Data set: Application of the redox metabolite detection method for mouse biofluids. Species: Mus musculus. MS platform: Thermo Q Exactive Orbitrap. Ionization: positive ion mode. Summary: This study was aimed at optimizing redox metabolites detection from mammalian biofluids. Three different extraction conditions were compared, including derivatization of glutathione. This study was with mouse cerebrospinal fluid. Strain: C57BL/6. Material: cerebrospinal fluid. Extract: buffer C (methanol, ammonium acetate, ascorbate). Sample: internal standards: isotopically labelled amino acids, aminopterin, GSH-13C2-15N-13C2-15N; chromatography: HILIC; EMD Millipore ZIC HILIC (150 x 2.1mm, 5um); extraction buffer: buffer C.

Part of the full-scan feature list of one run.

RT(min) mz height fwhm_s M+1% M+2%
19.64 632.846 1.5e5 32 - -
19.64 548.865 1.4e5 30 - -
19.66 446.846 2.3e6 36 6 -
19.66 552.810 1.5e6 39 - -
19.66 318.899 1.5e6 35 4 2
19.66 658.774 6.4e5 45 - -
19.66 636.792 5.5e5 41 - -
19.66 530.828 5.4e5 39 10 -
19.66 508.846 4.6e5 36 8 -
19.66 592.828 4.4e5 39 - -
19.66 764.737 2.5e5 51 - -
19.66 157.083 2.4e5 39 - -
19.66 738.811 1.8e5 33 - -
19.66 526.883 1.8e5 32 - -
19.66 844.774 1.7e5 39 - -
19.66 742.756 1.5e5 48 - -
19.66 906.775 1.3e5 35 - -
19.66 716.828 1.2e5 36 - -
19.66 822.792 1.2e5 38 - -
19.69 499.828 1.4e5 48 - -
19.69 665.820 1.3e5 42 - -
19.71 128.958 4.3e5 30 - -
19.71 570.846 3.6e5 35 - -
19.71 381.877 1.2e5 33 - -
19.76 135.101 7.0e5 12 - -
19.76 212.032 2.0e5 47 - -
19.76 193.081 1.2e5 35 - -
19.81 180.964 1.7e5 80 - -
19.87 128.959 3.0e5 12 - -
20.22 396.848 1.8e5 17 - -
20.24 250.891 3.5e5 24 - -
20.24 290.884 3.1e5 20 - -
20.24 356.855 1.8e5 17 - -
20.27 184.920 1.6e5 33 - -
20.29 144.927 1.3e6 15 - -
20.34 74.096 4.6e6 26 - -
20.34 114.091 5.2e5 15 - -
20.37 306.858 1.5e5 30 - -
20.44 160.901 6.7e5 12 - -
20.44 111.092 2.3e5 65 - -
20.44 332.162 1.3e5 47 23 -
20.52 266.865 2.0e5 32 - -
20.54 200.894 1.2e5 33 - -
20.57 160.901 8.6e5 18 - -
20.57 282.839 1.2e5 24 - -
20.59 176.875 2.2e5 23 - -
20.59 162.899 1.2e5 29 - -
20.80 114.091 5.4e5 27 - -
20.82 139.123 9.0e5 23 - -
20.82 143.040 2.5e5 48 - -
20.85 111.092 2.1e5 11 - -
20.87 74.096 4.6e6 12 - -
